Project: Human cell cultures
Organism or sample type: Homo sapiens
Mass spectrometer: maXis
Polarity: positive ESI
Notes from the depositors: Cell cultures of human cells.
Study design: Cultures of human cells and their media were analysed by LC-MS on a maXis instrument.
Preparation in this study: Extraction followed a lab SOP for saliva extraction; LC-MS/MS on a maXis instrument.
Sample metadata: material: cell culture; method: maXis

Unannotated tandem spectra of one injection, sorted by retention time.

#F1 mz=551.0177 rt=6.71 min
184.0758 = 100; 449.8419 = 43; 271.9369 = 41; 391.7345 = 40; 421.7682 = 38; 249.9358 = 36; 529.0220 = 35; 488.0860 = 33; 463.2263 = 31; 309.1233 = 29; 367.4440 = 29; 196.9817 = 29; 488.2698 = 26; 355.1747 = 26

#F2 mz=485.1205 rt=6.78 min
305.2701 = 100; 141.0531 = 75; 273.9399 = 68; 268.9885 = 67; 226.0638 = 60; 223.0620 = 59; 404.9427 = 58; 157.0820 = 56; 301.0591 = 54; 252.8731 = 49; 425.2175 = 47; 225.0753 = 47; 458.2033 = 47; 211.0092 = 43

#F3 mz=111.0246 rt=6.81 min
100.0130 = 100; 88.0049 = 97; 79.0018 = 53; 89.0031 = 37; 106.0111 = 25; 108.9993 = 22; 109.0197 = 20; 97.0090 = 17; 98.0115 = 15; 97.9561 = 10; 92.9794 = 10; 100.0537 = 8

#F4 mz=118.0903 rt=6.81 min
118.0893 = 100; 112.9525 = 22; 105.1454 = 6

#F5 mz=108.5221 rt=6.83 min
108.5187 = 100; 99.5179 = 62; 89.5115 = 43; 98.0130 = 33; 91.5076 = 29

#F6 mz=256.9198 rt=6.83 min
233.9019 = 100; 251.9047 = 28; 215.8813 = 22; 255.1986 = 20; 102.0946 = 18; 192.8745 = 17; 233.7654 = 17; 231.8976 = 15; 238.2158 = 14; 108.0917 = 13; 230.8580 = 13; 231.0113 = 11; 241.2153 = 10; 239.1423 = 10

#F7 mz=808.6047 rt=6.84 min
184.0737 = 100; 806.5560 = 4

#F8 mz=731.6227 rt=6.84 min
184.0743 = 100; 161.1389 = 7; 120.0768 = 7; 226.1023 = 6; 579.0099 = 6; 373.0113 = 5; 622.0104 = 5; 697.3627 = 5; 194.9548 = 5; 703.4037 = 5; 185.0812 = 5; 692.6443 = 5; 443.7014 = 5; 386.1874 = 4

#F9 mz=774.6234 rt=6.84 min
184.0736 = 100; 610.8642 = 10; 710.4903 = 10; 104.1073 = 9; 283.9998 = 8; 218.0838 = 8; 185.0694 = 8; 570.0012 = 8; 727.3902 = 7; 772.6339 = 6; 591.5469 = 6; 98.9849 = 6; 560.6322 = 5; 309.2773 = 5

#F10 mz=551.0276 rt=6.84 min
184.0712 = 100; 537.5178 = 21; 528.0020 = 19; 527.9749 = 19; 549.3312 = 18; 461.2262 = 17; 510.1841 = 16; 176.9914 = 16; 370.3487 = 15; 465.1647 = 15; 185.0779 = 15; 238.9380 = 15; 258.1143 = 14; 272.9812 = 14

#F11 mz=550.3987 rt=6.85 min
184.0761 = 100; 104.1087 = 62; 537.0045 = 20; 537.5093 = 15; 532.3708 = 15; 539.5198 = 14; 125.0057 = 14; 105.1150 = 13; 181.0285 = 12; 309.1169 = 11; 527.9964 = 11; 531.5173 = 10; 381.0911 = 9; 185.0746 = 9

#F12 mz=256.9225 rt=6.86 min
233.9002 = 100; 255.1278 = 35; 215.8934 = 33; 174.8951 = 24; 159.1249 = 23; 135.1140 = 22; 129.0590 = 21; 255.1638 = 21; 117.9618 = 21; 233.9365 = 20; 213.9959 = 18; 158.0036 = 17; 251.9217 = 16; 235.8722 = 15

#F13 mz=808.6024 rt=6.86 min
184.0741 = 100; 185.0754 = 6

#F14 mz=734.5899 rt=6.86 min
184.0769 = 100; 732.4739 = 8; 732.5403 = 8; 98.9899 = 6; 580.0029 = 6; 552.5065 = 6; 732.5938 = 6; 315.9469 = 5; 185.0600 = 5; 173.1153 = 5; 731.6333 = 4; 665.3633 = 4

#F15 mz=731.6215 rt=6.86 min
184.0747 = 100; 185.0803 = 6; 317.1074 = 6; 401.1662 = 6; 373.1323 = 5; 657.2505 = 5; 294.1727 = 5; 687.6096 = 5; 729.5704 = 5; 441.1002 = 5; 711.9945 = 4; 473.8743 = 4; 421.7733 = 4; 315.9149 = 4

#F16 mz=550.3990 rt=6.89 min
550.3941 = 100; 184.0750 = 78; 104.1117 = 25; 533.9951 = 24; 258.1093 = 22; 527.9821 = 17; 185.0842 = 16; 243.2239 = 15; 489.8025 = 14; 322.8556 = 14; 548.3481 = 13; 233.1474 = 13; 186.0878 = 12; 393.1776 = 12

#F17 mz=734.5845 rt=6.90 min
184.0759 = 100; 734.5775 = 39; 731.6092 = 10; 732.5571 = 10; 185.0801 = 6; 605.9385 = 4; 304.1720 = 4; 398.8845 = 4; 544.0054 = 4

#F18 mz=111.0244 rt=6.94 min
100.0186 = 100; 98.9595 = 92; 100.9560 = 52; 96.9955 = 15

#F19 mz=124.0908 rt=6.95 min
124.0912 = 100; 94.0293 = 23

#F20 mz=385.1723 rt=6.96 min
203.0238 = 100; 211.0302 = 78; 190.9940 = 52; 223.0301 = 52; 261.0599 = 48; 208.9984 = 47; 217.8493 = 47; 189.0013 = 45; 233.0069 = 45; 233.0808 = 45; 168.9949 = 44; 128.9863 = 42; 184.9904 = 42; 265.0730 = 42

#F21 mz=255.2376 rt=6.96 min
233.9077 = 100; 116.1018 = 99; 220.2121 = 85; 219.2061 = 83; 155.1735 = 80; 163.1336 = 77; 188.1173 = 76; 200.8755 = 74; 251.9168 = 71; 163.1498 = 67; 111.0800 = 60; 201.8725 = 46; 206.9773 = 34; 102.0940 = 16

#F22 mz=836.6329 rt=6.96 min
184.0727 = 100; 524.3532 = 4; 185.0723 = 4

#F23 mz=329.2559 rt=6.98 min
329.2523 = 100; 153.0896 = 46; 263.8983 = 32; 83.0870 = 30; 133.9781 = 27; 201.1621 = 27; 181.1221 = 26; 187.1458 = 25; 274.1975 = 24; 175.1449 = 24; 122.1001 = 23; 121.1015 = 23; 307.1743 = 23; 161.1388 = 22

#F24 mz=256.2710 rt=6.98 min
215.8877 = 100; 233.8982 = 42; 233.8749 = 35; 219.2124 = 29; 251.9118 = 27; 149.1273 = 25; 223.8892 = 23; 225.0366 = 23; 125.0900 = 22; 158.1237 = 21; 215.9202 = 20; 220.2108 = 20; 253.9111 = 16; 246.9025 = 15

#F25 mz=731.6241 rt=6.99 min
184.0717 = 100; 729.5958 = 10; 567.6802 = 6; 86.0973 = 6; 288.9897 = 5; 511.7487 = 5; 714.6118 = 4; 366.3432 = 4

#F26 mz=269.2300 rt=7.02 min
213.1606 = 100; 119.0876 = 91; 157.0942 = 88; 129.0677 = 80; 91.0519 = 78; 95.0856 = 77; 201.1607 = 75; 215.1363 = 74; 264.9988 = 74; 106.0753 = 69; 93.0663 = 66; 210.0760 = 65; 147.1152 = 62; 172.1176 = 61

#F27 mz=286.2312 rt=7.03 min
255.2125 = 100; 286.2282 = 94; 261.8954 = 58; 233.9004 = 51; 97.1032 = 38; 120.8889 = 35; 175.1129 = 30; 213.1294 = 29; 244.2409 = 28; 215.1783 = 28; 173.1253 = 26; 269.2218 = 26; 185.1408 = 24; 245.8884 = 23

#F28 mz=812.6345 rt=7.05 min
184.0704 = 100; 810.5916 = 19; 809.5905 = 5; 185.0769 = 5

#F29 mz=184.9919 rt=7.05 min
179.9749 = 100; 132.9665 = 69; 116.9616 = 47; 98.9670 = 43; 161.9663 = 41; 114.9534 = 29; 115.9510 = 27; 134.9439 = 27; 144.9650 = 25; 143.9650 = 24; 148.9675 = 19; 180.9810 = 19; 86.1004 = 4

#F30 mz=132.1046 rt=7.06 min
132.1018 = 100; 86.0996 = 82; 110.0161 = 62; 116.9748 = 61; 91.0092 = 43; 100.0166 = 37; 118.9709 = 16

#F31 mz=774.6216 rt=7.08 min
184.0718 = 100; 524.0565 = 10; 618.7682 = 9; 695.0091 = 9; 327.1307 = 8; 770.5910 = 7; 771.6044 = 7; 449.9753 = 7; 647.6116 = 7; 772.5513 = 6; 204.0708 = 6; 476.7222 = 6; 758.4472 = 6; 646.9810 = 6

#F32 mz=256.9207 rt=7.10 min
233.8982 = 100; 251.9118 = 66; 217.9302 = 33; 239.2399 = 29; 171.9058 = 28; 221.1140 = 28; 235.8888 = 28; 171.9821 = 26; 200.2371 = 26; 175.1521 = 26; 239.1915 = 23; 179.1067 = 22; 223.1365 = 22; 232.0355 = 19

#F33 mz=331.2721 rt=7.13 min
331.2684 = 100; 149.1358 = 19; 105.0763 = 13; 135.1212 = 11; 314.1053 = 11; 196.1347 = 11; 159.1223 = 11; 198.1382 = 10; 175.1568 = 10; 93.0724 = 10; 210.1609 = 10; 288.2011 = 10; 237.1911 = 9; 121.0688 = 9

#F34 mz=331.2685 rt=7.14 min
124.1188 = 100; 145.1020 = 99; 105.0701 = 98; 223.1646 = 92; 120.0891 = 85; 261.1754 = 72; 77.0088 = 69; 115.0728 = 69; 95.0205 = 67; 175.1401 = 67; 325.9166 = 61; 181.1171 = 60; 199.1564 = 59; 161.1323 = 57

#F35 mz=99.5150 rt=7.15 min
99.5137 = 100; 88.5049 = 23

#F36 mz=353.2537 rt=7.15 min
184.0690 = 100; 331.3055 = 62; 313.2862 = 36; 113.0746 = 22; 264.2608 = 20; 222.2269 = 20; 351.1737 = 16; 265.8531 = 15; 343.2771 = 15; 332.3179 = 15; 296.1554 = 13; 256.9274 = 11; 262.2614 = 10; 209.0802 = 9

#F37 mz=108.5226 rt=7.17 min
98.0118 = 100; 99.5142 = 45; 97.5194 = 33; 90.9493 = 12; 101.0148 = 6; 98.5172 = 5

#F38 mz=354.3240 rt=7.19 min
354.3202 = 100; 331.3086 = 64; 174.0647 = 39; 313.2914 = 32; 264.2634 = 28; 101.0415 = 21; 117.0833 = 21; 113.0784 = 21; 148.0697 = 19; 237.1655 = 19; 337.1800 = 19; 95.0095 = 17; 131.0889 = 17; 265.1277 = 17

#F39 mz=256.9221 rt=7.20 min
233.8991 = 100; 215.8906 = 62; 234.8944 = 34; 210.8852 = 33; 202.8598 = 26; 251.9116 = 25; 115.9637 = 22; 232.8644 = 21; 156.8920 = 20; 253.8832 = 19; 215.9334 = 17; 230.9035 = 9; 239.1237 = 5

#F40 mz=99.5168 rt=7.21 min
91.5020 = 100; 88.0106 = 90; 90.5073 = 64; 92.0946 = 54; 79.0152 = 26

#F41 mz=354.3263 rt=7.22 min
331.3063 = 100; 264.2631 = 68; 313.2902 = 49; 111.0650 = 48; 309.1326 = 46; 333.1587 = 42; 349.3127 = 42; 332.2967 = 41; 257.2723 = 39; 153.1060 = 35; 350.3226 = 34; 195.1414 = 33; 239.2428 = 33; 335.3070 = 32

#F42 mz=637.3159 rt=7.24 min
581.2460 = 100; 525.1776 = 37; 393.0829 = 31; 582.2486 = 27; 337.0320 = 19; 469.1260 = 15; 526.1889 = 12; 583.2452 = 12; 355.0442 = 11; 123.0833 = 10; 239.0490 = 10; 262.9881 = 10; 551.0587 = 8; 537.7290 = 8

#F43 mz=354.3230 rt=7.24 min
354.3180 = 100; 331.3105 = 50; 264.2639 = 31; 184.0742 = 28; 234.1892 = 23; 201.0447 = 22; 121.0672 = 22; 296.8940 = 21; 116.9694 = 21; 111.1172 = 21; 264.9860 = 20; 127.0796 = 20; 101.0457 = 19; 307.1434 = 19

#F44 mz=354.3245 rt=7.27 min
331.3030 = 100; 354.3214 = 45; 279.1968 = 28; 131.0993 = 27; 231.9339 = 24; 332.3184 = 22; 331.8723 = 21; 263.2558 = 20; 293.2090 = 19; 314.0520 = 19; 154.9813 = 19; 97.0508 = 19; 160.0511 = 18; 184.0727 = 17

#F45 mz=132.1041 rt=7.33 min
132.1053 = 100; 86.0975 = 38; 114.9568 = 9; 100.0146 = 2

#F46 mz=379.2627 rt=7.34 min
184.0753 = 100; 94.0293 = 21; 236.2354 = 21; 183.0159 = 16; 362.3568 = 14; 137.9666 = 14; 101.0641 = 14; 345.7907 = 13; 377.2431 = 12; 161.1037 = 12; 334.0268 = 12; 346.2913 = 10; 272.9914 = 9; 264.2650 = 9

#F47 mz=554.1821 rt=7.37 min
371.1009 = 100; 372.1025 = 63; 223.0645 = 56; 355.0659 = 50; 297.0826 = 29; 281.0495 = 24; 248.9886 = 23; 299.0587 = 21; 373.1009 = 19; 285.0135 = 18; 529.4708 = 18; 356.0658 = 18; 283.0390 = 17; 225.0471 = 16

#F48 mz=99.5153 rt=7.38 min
99.5147 = 100; 97.0067 = 51

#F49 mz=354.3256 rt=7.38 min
331.3082 = 100; 184.0742 = 50; 328.1574 = 17; 309.1442 = 17; 93.0387 = 17; 97.1041 = 15; 264.2595 = 15; 332.2894 = 15; 77.0083 = 13; 113.0214 = 13; 349.3222 = 13; 165.0913 = 13; 265.2647 = 12; 131.0860 = 12

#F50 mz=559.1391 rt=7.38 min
559.1323 = 100; 225.0524 = 35; 97.0656 = 33; 193.0524 = 30; 326.8238 = 30; 185.0779 = 29; 287.0089 = 28; 392.2249 = 27; 324.1239 = 26; 501.2908 = 26; 225.0735 = 25; 336.1047 = 25; 307.1883 = 24; 175.1390 = 23

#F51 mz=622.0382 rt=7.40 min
539.9562 = 100; 539.9922 = 77; 290.8954 = 73; 289.9254 = 70; 413.9583 = 65; 477.9867 = 65; 227.9070 = 62; 287.9454 = 53; 247.9177 = 51; 351.9237 = 49; 254.9093 = 46; 431.9925 = 44; 373.9358 = 42; 252.9118 = 39

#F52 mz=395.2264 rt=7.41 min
367.1933 = 100; 372.2074 = 60; 349.1897 = 50; 175.0027 = 35; 351.1854 = 35; 354.1881 = 31; 368.2036 = 30; 331.1729 = 27; 177.0006 = 24; 191.0030 = 23; 369.1853 = 23; 350.1859 = 22; 313.1672 = 22; 156.9784 = 21

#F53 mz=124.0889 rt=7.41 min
124.0880 = 100; 107.0539 = 14

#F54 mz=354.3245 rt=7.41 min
331.3011 = 100; 354.3202 = 78; 352.2054 = 18; 295.2877 = 18; 109.1006 = 16; 332.3028 = 15; 167.0188 = 14; 184.0563 = 14; 155.1023 = 13; 184.0735 = 13; 310.1445 = 13; 330.7986 = 13; 121.0759 = 13; 314.2774 = 13

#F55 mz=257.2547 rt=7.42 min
131.1041 = 100; 85.1036 = 89; 103.0710 = 89; 233.8989 = 73; 188.1751 = 70; 89.0625 = 63; 251.8958 = 61; 251.9206 = 57; 159.1366 = 57; 173.9753 = 57; 191.1754 = 56; 255.1879 = 55; 101.0552 = 54; 104.0795 = 54

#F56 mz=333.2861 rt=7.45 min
333.2855 = 100; 177.1684 = 38; 121.1007 = 32; 205.1922 = 30; 81.0774 = 23; 154.1024 = 22; 171.1248 = 21; 149.1385 = 20; 113.0871 = 20; 135.1229 = 19; 101.0419 = 19; 315.2662 = 18; 107.0903 = 18; 287.2203 = 17

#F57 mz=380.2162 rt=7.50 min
339.1820 = 100; 357.1934 = 87; 358.1948 = 48; 189.0061 = 43; 184.0754 = 41; 341.1790 = 32; 153.0188 = 28; 359.1938 = 26; 203.0236 = 24; 185.0080 = 23; 237.2403 = 20; 264.2675 = 20; 184.9952 = 19; 156.9825 = 17

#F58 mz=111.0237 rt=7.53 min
100.0126 = 100; 98.0089 = 95; 109.0210 = 45; 79.0171 = 28; 111.0256 = 25; 92.9452 = 22; 101.0081 = 21; 91.0082 = 21; 103.9419 = 21; 89.0004 = 18; 108.9151 = 18; 99.9248 = 4

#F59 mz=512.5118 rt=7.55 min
512.5096 = 100; 283.2537 = 22; 283.2731 = 21; 251.1930 = 18; 342.6599 = 17; 257.2678 = 16; 311.2988 = 15; 144.0115 = 15; 256.2574 = 14; 379.2058 = 14; 389.7720 = 14; 502.7234 = 12; 98.9589 = 11; 478.3094 = 11

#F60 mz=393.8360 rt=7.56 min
184.0738 = 100; 262.2502 = 30; 389.6984 = 25; 375.2404 = 24; 323.3165 = 22; 353.2945 = 18; 267.0554 = 17; 184.9807 = 17; 391.2653 = 17; 367.8508 = 16; 391.2153 = 16; 185.0799 = 15; 335.2785 = 15; 392.1723 = 14
